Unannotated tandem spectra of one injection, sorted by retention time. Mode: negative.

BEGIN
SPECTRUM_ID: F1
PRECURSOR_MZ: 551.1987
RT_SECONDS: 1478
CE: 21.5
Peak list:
mz:59.0122 relInt:2
mz:68.9943 relInt:12
mz:112.9842 relInt:100
mz:194.9111 relInt:2
mz:224.2638 relInt:2
mz:228.1316 relInt:2
mz:236.8036 relInt:2
mz:252.2260 relInt:2
mz:294.8391 relInt:2
mz:311.2895 relInt:2
mz:425.8695 relInt:2
mz:461.7081 relInt:2
END

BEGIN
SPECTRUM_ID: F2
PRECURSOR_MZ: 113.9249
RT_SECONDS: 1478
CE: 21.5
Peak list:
mz:57.0330 relInt:2
mz:68.9942 relInt:48
mz:69.9976 relInt:42
mz:97.9299 relInt:10
mz:113.9249 relInt:100
END

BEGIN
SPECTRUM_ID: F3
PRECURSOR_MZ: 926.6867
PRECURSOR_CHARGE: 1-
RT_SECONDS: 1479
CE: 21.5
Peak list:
mz:70.0200 relInt:7
mz:70.0244 relInt:8
mz:102.9685 relInt:5
mz:143.8932 relInt:1
mz:279.2018 relInt:2
mz:279.2331 relInt:70
mz:279.2644 relInt:2
mz:304.8441 relInt:1
mz:395.3900 relInt:21
mz:562.1110 relInt:2
mz:664.4539 relInt:4
mz:723.3500 relInt:2
mz:735.1871 relInt:2
mz:880.6425 relInt:5
mz:906.6952 relInt:2
mz:926.6851 relInt:100
END

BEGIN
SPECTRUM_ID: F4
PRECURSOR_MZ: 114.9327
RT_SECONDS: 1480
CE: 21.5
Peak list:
mz:54.9239 relInt:1
mz:57.0408 relInt:1
mz:68.9942 relInt:15
mz:71.0485 relInt:1
mz:72.0086 relInt:1
mz:97.9300 relInt:10
mz:99.9244 relInt:54
mz:114.9327 relInt:100
END

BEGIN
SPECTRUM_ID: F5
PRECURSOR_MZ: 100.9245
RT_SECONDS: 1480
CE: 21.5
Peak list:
mz:99.9243 relInt:33
mz:100.8991 relInt:1
mz:100.9246 relInt:37
mz:100.9321 relInt:100
mz:100.9669 relInt:1
END

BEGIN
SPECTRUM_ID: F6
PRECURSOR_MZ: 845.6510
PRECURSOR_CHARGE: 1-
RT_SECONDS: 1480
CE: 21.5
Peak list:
mz:65.0322 relInt:17
mz:70.3445 relInt:100
mz:70.3487 relInt:48
mz:89.0128 relInt:16
mz:255.2343 relInt:24
END

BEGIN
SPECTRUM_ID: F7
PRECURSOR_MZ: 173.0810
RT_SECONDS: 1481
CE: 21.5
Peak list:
mz:50.0094 relInt:3
mz:57.0328 relInt:4
mz:59.0123 relInt:8
mz:70.9811 relInt:19
mz:71.0221 relInt:3
mz:99.9245 relInt:10
mz:111.0802 relInt:51
mz:115.9196 relInt:8
mz:116.9274 relInt:8
mz:126.8861 relInt:3
mz:127.1109 relInt:4
mz:128.9384 relInt:4
mz:129.0910 relInt:5
mz:129.8779 relInt:20
mz:141.9047 relInt:5
mz:145.0345 relInt:6
mz:156.8939 relInt:7
mz:173.0809 relInt:100
END

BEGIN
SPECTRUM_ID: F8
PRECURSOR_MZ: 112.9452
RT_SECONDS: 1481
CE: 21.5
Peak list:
mz:59.0487 relInt:2
mz:68.9942 relInt:100
END

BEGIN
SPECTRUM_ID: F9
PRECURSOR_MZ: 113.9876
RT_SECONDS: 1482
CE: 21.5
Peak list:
mz:57.0330 relInt:5
mz:59.0486 relInt:5
mz:68.9942 relInt:100
mz:69.9976 relInt:87
mz:86.8813 relInt:2
mz:97.9298 relInt:28
mz:113.9876 relInt:16
END

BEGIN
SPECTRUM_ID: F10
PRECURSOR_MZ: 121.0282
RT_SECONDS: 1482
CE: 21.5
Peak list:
mz:70.4847 relInt:25
mz:81.3903 relInt:3
mz:121.0282 relInt:100
END

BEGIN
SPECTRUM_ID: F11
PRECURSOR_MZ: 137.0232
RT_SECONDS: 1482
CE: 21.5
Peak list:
mz:71.0433 relInt:6
mz:93.0331 relInt:97
mz:108.0200 relInt:13
mz:137.0233 relInt:100
END

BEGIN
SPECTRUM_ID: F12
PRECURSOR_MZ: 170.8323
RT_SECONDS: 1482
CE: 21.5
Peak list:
mz:109.0640 relInt:4
mz:119.1173 relInt:2
mz:127.0750 relInt:21
mz:127.1115 relInt:5
mz:157.1089 relInt:3
mz:170.8323 relInt:100
END

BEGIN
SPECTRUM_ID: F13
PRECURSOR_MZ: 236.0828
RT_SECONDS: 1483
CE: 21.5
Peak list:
mz:87.9238 relInt:11
mz:90.9321 relInt:10
mz:91.9299 relInt:27
mz:97.0784 relInt:5
mz:103.9187 relInt:26
mz:110.8503 relInt:5
mz:145.9294 relInt:10
mz:174.0087 relInt:30
mz:174.0224 relInt:5
mz:176.0247 relInt:71
mz:178.0402 relInt:100
mz:190.9284 relInt:9
mz:203.9409 relInt:14
mz:204.9407 relInt:12
mz:236.0835 relInt:19
END

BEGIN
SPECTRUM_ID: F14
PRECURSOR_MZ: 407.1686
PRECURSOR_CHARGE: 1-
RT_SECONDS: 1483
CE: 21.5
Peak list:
mz:58.0442 relInt:4
mz:60.8939 relInt:5
mz:60.9163 relInt:5
mz:68.9942 relInt:12
mz:112.9842 relInt:100
mz:275.8249 relInt:5
END

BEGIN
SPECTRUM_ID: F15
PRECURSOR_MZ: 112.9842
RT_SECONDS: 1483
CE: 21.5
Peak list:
mz:59.0487 relInt:1
mz:68.9942 relInt:100
mz:112.9842 relInt:9
END

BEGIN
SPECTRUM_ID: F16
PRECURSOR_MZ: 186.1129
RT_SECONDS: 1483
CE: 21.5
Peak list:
mz:66.0541 relInt:3
mz:125.0959 relInt:47
mz:139.8862 relInt:3
mz:141.9039 relInt:3
mz:142.8970 relInt:22
mz:158.8918 relInt:31
mz:186.1127 relInt:100
END

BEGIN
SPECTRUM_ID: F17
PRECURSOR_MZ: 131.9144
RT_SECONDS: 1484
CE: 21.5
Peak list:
mz:99.9245 relInt:6
mz:100.9324 relInt:6
mz:115.9194 relInt:100
END

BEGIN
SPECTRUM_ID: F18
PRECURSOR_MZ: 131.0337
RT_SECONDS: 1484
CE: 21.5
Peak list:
mz:53.0076 relInt:12
mz:59.8967 relInt:8
mz:85.0644 relInt:19
mz:87.0437 relInt:80
mz:99.9241 relInt:48
mz:106.9374 relInt:10
mz:113.9248 relInt:100
mz:131.0343 relInt:23
END

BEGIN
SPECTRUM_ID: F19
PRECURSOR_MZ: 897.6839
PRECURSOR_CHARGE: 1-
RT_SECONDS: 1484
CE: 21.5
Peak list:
mz:139.8851 relInt:60
mz:163.0324 relInt:100
mz:164.2119 relInt:60
mz:185.1207 relInt:67
mz:200.7931 relInt:81
mz:212.1989 relInt:74
mz:346.9372 relInt:61
mz:447.7670 relInt:67
mz:481.2830 relInt:71
mz:497.7063 relInt:67
mz:783.2397 relInt:77
END

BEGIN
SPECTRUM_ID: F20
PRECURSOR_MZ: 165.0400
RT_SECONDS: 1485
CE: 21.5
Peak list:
mz:57.9743 relInt:3
mz:74.9893 relInt:4
mz:96.9584 relInt:3
mz:121.0279 relInt:17
mz:134.0056 relInt:9
mz:149.0084 relInt:100
mz:150.0081 relInt:4
mz:165.0402 relInt:60
END

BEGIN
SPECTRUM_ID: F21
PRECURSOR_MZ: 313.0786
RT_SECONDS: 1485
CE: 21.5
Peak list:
mz:56.9267 relInt:1
mz:59.9659 relInt:1
mz:74.9892 relInt:4
mz:75.0073 relInt:20
mz:91.0206 relInt:100
mz:92.9998 relInt:2
mz:255.2324 relInt:2
mz:297.0468 relInt:6
END

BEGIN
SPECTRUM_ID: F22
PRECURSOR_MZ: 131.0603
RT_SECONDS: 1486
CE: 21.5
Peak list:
mz:69.9522 relInt:17
mz:69.9565 relInt:14
mz:85.0644 relInt:10
mz:87.0436 relInt:21
mz:99.9244 relInt:7
mz:113.9248 relInt:21
mz:131.0603 relInt:100
END

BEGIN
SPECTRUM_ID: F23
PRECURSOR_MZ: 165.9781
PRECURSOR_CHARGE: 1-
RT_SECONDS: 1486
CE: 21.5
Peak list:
mz:57.9745 relInt:1
mz:134.0059 relInt:1
mz:150.0076 relInt:1
mz:165.9781 relInt:100
END

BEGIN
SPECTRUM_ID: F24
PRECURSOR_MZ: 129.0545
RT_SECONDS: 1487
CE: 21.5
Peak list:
mz:60.8858 relInt:16
mz:70.0111 relInt:100
mz:70.0154 relInt:87
mz:81.9399 relInt:15
mz:85.0280 relInt:66
mz:99.9243 relInt:23
mz:129.0543 relInt:26
END

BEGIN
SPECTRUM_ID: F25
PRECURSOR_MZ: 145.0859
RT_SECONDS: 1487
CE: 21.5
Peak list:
mz:57.0585 relInt:2
mz:70.9944 relInt:8
mz:71.0290 relInt:2
mz:71.8860 relInt:2
mz:83.0486 relInt:14
mz:87.9460 relInt:2
mz:99.0801 relInt:5
mz:99.9242 relInt:5
mz:100.9322 relInt:36
mz:101.0595 relInt:15
mz:101.9322 relInt:3
mz:103.1003 relInt:2
mz:115.9193 relInt:100
mz:116.9193 relInt:11
mz:116.9270 relInt:4
mz:145.0858 relInt:6
END

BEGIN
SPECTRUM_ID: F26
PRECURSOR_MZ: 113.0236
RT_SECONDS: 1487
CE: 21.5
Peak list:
mz:59.0487 relInt:1
mz:68.9943 relInt:100
END

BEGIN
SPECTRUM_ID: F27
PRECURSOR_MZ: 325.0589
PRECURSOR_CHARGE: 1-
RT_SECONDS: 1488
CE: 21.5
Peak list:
mz:161.0171 relInt:1
mz:162.0247 relInt:29
mz:163.0325 relInt:16
mz:325.0589 relInt:100
END

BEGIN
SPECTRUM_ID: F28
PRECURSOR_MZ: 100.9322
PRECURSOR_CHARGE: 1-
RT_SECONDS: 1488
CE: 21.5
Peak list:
mz:99.9243 relInt:33
mz:100.9246 relInt:33
mz:100.9322 relInt:100
mz:100.9662 relInt:5
END

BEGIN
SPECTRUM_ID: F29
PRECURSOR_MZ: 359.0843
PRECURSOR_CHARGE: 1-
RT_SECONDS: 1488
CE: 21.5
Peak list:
mz:77.9511 relInt:13
mz:79.1101 relInt:13
mz:91.0205 relInt:100
mz:163.0327 relInt:17
mz:173.1435 relInt:18
mz:255.7224 relInt:17
END

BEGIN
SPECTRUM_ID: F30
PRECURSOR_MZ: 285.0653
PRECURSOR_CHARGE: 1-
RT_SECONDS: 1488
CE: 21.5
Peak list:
mz:78.9893 relInt:18
mz:99.8938 relInt:19
mz:137.8613 relInt:17
mz:145.0995 relInt:17
mz:154.0019 relInt:20
mz:158.8027 relInt:22
mz:223.0283 relInt:99
mz:239.0585 relInt:46
mz:252.8774 relInt:100
END

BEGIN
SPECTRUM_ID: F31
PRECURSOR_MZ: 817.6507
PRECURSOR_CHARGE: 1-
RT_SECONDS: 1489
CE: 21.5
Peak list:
mz:90.9417 relInt:2
mz:306.9001 relInt:2
mz:313.1575 relInt:2
mz:645.0876 relInt:2
mz:817.6506 relInt:100
END

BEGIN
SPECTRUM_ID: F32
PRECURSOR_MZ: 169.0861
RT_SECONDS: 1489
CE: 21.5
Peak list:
mz:69.9837 relInt:7
mz:71.0487 relInt:9
mz:97.0640 relInt:9
mz:100.9662 relInt:11
mz:125.0598 relInt:10
mz:125.0957 relInt:100
mz:169.0864 relInt:44
END

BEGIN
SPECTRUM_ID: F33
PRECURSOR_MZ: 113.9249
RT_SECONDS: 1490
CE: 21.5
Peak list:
mz:59.0487 relInt:4
mz:62.0757 relInt:2
mz:68.9943 relInt:89
mz:69.9976 relInt:80
mz:97.1059 relInt:2
mz:97.9300 relInt:15
mz:113.9249 relInt:100
END

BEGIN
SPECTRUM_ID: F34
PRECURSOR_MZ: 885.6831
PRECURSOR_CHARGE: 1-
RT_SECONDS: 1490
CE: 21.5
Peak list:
mz:69.2770 relInt:100
mz:69.2812 relInt:46
mz:72.3018 relInt:7
mz:85.3043 relInt:9
mz:97.2642 relInt:10
mz:97.3460 relInt:7
mz:152.6143 relInt:8
mz:163.0335 relInt:10
mz:530.7637 relInt:8
mz:739.5838 relInt:9
END

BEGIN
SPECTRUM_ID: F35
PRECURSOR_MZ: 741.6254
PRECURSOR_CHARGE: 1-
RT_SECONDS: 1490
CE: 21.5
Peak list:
mz:175.9058 relInt:18
mz:186.8587 relInt:18
mz:213.7573 relInt:16
mz:695.6656 relInt:100
mz:701.1503 relInt:21
END

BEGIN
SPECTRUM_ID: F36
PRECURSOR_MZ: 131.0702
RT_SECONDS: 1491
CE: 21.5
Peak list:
mz:85.0644 relInt:17
mz:87.0438 relInt:55
mz:92.9629 relInt:8
mz:97.0214 relInt:7
mz:99.9243 relInt:37
mz:113.0237 relInt:9
mz:113.9248 relInt:100
END

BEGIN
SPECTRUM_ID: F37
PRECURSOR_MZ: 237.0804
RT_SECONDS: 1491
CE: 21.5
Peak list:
mz:92.9275 relInt:31
mz:104.9277 relInt:24
mz:108.9225 relInt:25
mz:147.0110 relInt:85
mz:148.9537 relInt:28
mz:161.8835 relInt:21
mz:162.8916 relInt:33
mz:175.0067 relInt:26
mz:178.0393 relInt:26
mz:179.0273 relInt:43
mz:204.9396 relInt:100
END

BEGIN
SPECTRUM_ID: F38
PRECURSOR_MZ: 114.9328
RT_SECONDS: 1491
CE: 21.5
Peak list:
mz:68.9943 relInt:20
mz:80.0114 relInt:2
mz:97.9299 relInt:12
mz:99.9243 relInt:61
mz:108.1055 relInt:1
mz:114.9327 relInt:100
END

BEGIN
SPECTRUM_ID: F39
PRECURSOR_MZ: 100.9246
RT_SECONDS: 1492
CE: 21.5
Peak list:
mz:99.9243 relInt:32
mz:100.8988 relInt:1
mz:100.9246 relInt:36
mz:100.9322 relInt:100
mz:100.9664 relInt:2
END

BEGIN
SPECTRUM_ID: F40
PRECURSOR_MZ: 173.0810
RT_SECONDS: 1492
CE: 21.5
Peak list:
mz:59.0124 relInt:11
mz:85.0092 relInt:4
mz:99.9243 relInt:7
mz:111.0801 relInt:59
mz:115.9192 relInt:9
mz:116.9274 relInt:8
mz:127.1114 relInt:6
mz:129.0906 relInt:7
mz:129.8781 relInt:12
mz:145.0343 relInt:5
mz:156.8938 relInt:8
mz:167.0480 relInt:4
mz:173.0811 relInt:100
END

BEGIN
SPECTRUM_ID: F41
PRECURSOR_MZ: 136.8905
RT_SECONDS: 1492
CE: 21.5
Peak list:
mz:68.9435 relInt:45
mz:93.0331 relInt:30
mz:94.0282 relInt:2
mz:136.8905 relInt:100
END

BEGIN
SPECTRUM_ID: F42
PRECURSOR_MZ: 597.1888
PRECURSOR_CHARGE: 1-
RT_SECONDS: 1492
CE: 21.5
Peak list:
mz:56.8990 relInt:3
mz:56.9021 relInt:3
mz:68.9940 relInt:3
mz:73.9784 relInt:3
mz:100.9320 relInt:17
mz:100.9374 relInt:3
mz:112.9841 relInt:9
mz:115.9194 relInt:37
mz:120.8467 relInt:3
mz:137.1454 relInt:3
mz:158.9745 relInt:100
mz:258.7880 relInt:3
mz:346.7989 relInt:3
mz:383.3510 relInt:3
mz:490.3924 relInt:3
mz:498.2451 relInt:3
mz:550.1224 relInt:3
mz:557.2527 relInt:3
END

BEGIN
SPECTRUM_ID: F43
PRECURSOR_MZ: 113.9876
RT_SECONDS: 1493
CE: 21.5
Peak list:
mz:57.0330 relInt:3
mz:59.0488 relInt:5
mz:68.9943 relInt:100
mz:69.9171 relInt:2
mz:69.9976 relInt:94
mz:97.0639 relInt:2
mz:97.9299 relInt:27
mz:113.9876 relInt:22
END

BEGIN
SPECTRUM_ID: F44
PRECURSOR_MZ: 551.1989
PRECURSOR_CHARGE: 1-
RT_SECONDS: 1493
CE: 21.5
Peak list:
mz:68.9943 relInt:9
mz:98.9456 relInt:1
mz:112.9843 relInt:100
mz:183.9345 relInt:1
mz:287.3203 relInt:1
mz:449.7580 relInt:1
END

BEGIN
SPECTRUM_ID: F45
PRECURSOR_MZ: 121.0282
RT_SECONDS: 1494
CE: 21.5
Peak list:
mz:70.9161 relInt:3
mz:94.0283 relInt:4
mz:121.0282 relInt:100
END

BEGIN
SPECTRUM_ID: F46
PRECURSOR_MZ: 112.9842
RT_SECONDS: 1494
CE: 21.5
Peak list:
mz:59.0488 relInt:2
mz:68.9942 relInt:100
mz:112.9842 relInt:10
END

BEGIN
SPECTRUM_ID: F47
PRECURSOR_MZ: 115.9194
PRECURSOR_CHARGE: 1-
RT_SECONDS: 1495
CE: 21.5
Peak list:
mz:99.9244 relInt:12
mz:115.9194 relInt:100
END

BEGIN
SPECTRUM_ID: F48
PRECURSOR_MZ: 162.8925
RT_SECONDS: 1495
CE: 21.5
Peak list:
mz:101.9227 relInt:2
mz:118.9229 relInt:2
mz:118.9913 relInt:5
mz:119.0492 relInt:4
mz:142.9237 relInt:1
mz:150.9146 relInt:1
mz:162.8927 relInt:100
END

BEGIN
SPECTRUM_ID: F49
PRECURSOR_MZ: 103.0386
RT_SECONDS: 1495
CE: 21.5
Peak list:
mz:57.0331 relInt:100
mz:59.0487 relInt:25
mz:100.9248 relInt:17
mz:103.0385 relInt:35
END

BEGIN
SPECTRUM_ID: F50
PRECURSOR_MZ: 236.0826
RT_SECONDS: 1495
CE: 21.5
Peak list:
mz:64.0050 relInt:5
mz:66.8840 relInt:5
mz:91.9297 relInt:25
mz:103.9188 relInt:26
mz:107.9250 relInt:8
mz:133.9765 relInt:8
mz:135.9931 relInt:7
mz:145.9293 relInt:8
mz:150.1909 relInt:5
mz:161.8935 relInt:5
mz:174.0093 relInt:30
mz:176.0243 relInt:68
mz:178.0397 relInt:100
mz:190.9280 relInt:14
mz:203.9013 relInt:5
mz:203.9406 relInt:11
mz:204.9398 relInt:14
mz:236.0831 relInt:21
END

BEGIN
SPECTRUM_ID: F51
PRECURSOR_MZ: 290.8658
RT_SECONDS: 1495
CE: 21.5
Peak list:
mz:92.0344 relInt:2
mz:112.9840 relInt:6
mz:121.0279 relInt:2
mz:156.0885 relInt:2
mz:164.8879 relInt:11
mz:258.8481 relInt:3
mz:258.8758 relInt:100
mz:258.8989 relInt:2
mz:290.8649 relInt:3
END

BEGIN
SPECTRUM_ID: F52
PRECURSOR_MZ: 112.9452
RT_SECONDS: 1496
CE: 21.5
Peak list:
mz:57.0331 relInt:1
mz:59.0487 relInt:2
mz:68.9942 relInt:100
END

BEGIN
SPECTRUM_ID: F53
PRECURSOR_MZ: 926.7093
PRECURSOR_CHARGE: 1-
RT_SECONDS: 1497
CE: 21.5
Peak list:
mz:83.0124 relInt:3
mz:100.0390 relInt:59
mz:101.0233 relInt:5
mz:119.0343 relInt:7
mz:142.0500 relInt:10
mz:158.0146 relInt:3
mz:163.0333 relInt:5
mz:204.0759 relInt:3
mz:281.2494 relInt:3
mz:283.2406 relInt:3
mz:283.2644 relInt:100
mz:283.2962 relInt:4
mz:297.2798 relInt:80
mz:307.2650 relInt:5
mz:325.2753 relInt:49
mz:596.4381 relInt:4
mz:626.0734 relInt:3
mz:880.7177 relInt:28
END

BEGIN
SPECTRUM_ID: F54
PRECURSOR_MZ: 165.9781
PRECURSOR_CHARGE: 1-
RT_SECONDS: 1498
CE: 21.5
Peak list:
mz:57.9744 relInt:1
mz:134.0054 relInt:1
mz:165.9781 relInt:100
END

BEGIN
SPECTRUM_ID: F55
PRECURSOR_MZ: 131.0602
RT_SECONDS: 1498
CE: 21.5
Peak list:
mz:53.9605 relInt:2
mz:62.9221 relInt:2
mz:64.9856 relInt:2
mz:85.0644 relInt:6
mz:87.0437 relInt:20
mz:98.9375 relInt:2
mz:99.9242 relInt:15
mz:113.0241 relInt:2
mz:113.9250 relInt:53
mz:131.0603 relInt:100
END

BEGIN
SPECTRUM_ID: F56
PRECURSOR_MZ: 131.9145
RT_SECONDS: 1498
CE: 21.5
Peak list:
mz:99.9244 relInt:7
mz:100.9323 relInt:7
mz:115.9194 relInt:100
END

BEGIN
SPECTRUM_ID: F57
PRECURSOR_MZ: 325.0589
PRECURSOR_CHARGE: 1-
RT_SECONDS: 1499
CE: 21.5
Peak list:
mz:161.0169 relInt:1
mz:162.0247 relInt:31
mz:163.0325 relInt:16
mz:325.0588 relInt:100
END

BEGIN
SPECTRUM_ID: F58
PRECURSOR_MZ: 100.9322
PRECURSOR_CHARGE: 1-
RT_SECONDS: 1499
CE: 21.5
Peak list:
mz:99.9243 relInt:32
mz:100.9246 relInt:35
mz:100.9322 relInt:100
mz:100.9653 relInt:1
END

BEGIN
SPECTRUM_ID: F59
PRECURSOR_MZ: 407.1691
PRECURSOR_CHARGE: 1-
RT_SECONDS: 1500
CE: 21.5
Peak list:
mz:68.9943 relInt:6
mz:70.9626 relInt:2
mz:70.9969 relInt:14
mz:112.9842 relInt:100
mz:117.0970 relInt:3
mz:218.8509 relInt:3
mz:282.7020 relInt:3
mz:371.4549 relInt:2
END

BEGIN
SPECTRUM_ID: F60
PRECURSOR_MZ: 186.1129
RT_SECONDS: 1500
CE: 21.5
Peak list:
mz:84.9675 relInt:3
mz:99.9246 relInt:3
mz:115.9197 relInt:6
mz:125.0959 relInt:79
mz:127.8882 relInt:7
mz:139.8885 relInt:8
mz:141.9039 relInt:7
mz:142.0949 relInt:3
mz:142.8970 relInt:52
mz:156.8943 relInt:3
mz:158.8921 relInt:100
mz:161.2045 relInt:3
mz:186.1127 relInt:99
END

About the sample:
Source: Solanum lycopersicum
Instrument: Thermo Q Exactive Plus Orbitrap
Treatment: control (no waterlogging)
Method: C30 reversed phase, negative mode
Material: roots
Extract: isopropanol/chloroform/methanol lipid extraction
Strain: Moneymaker
Dataset: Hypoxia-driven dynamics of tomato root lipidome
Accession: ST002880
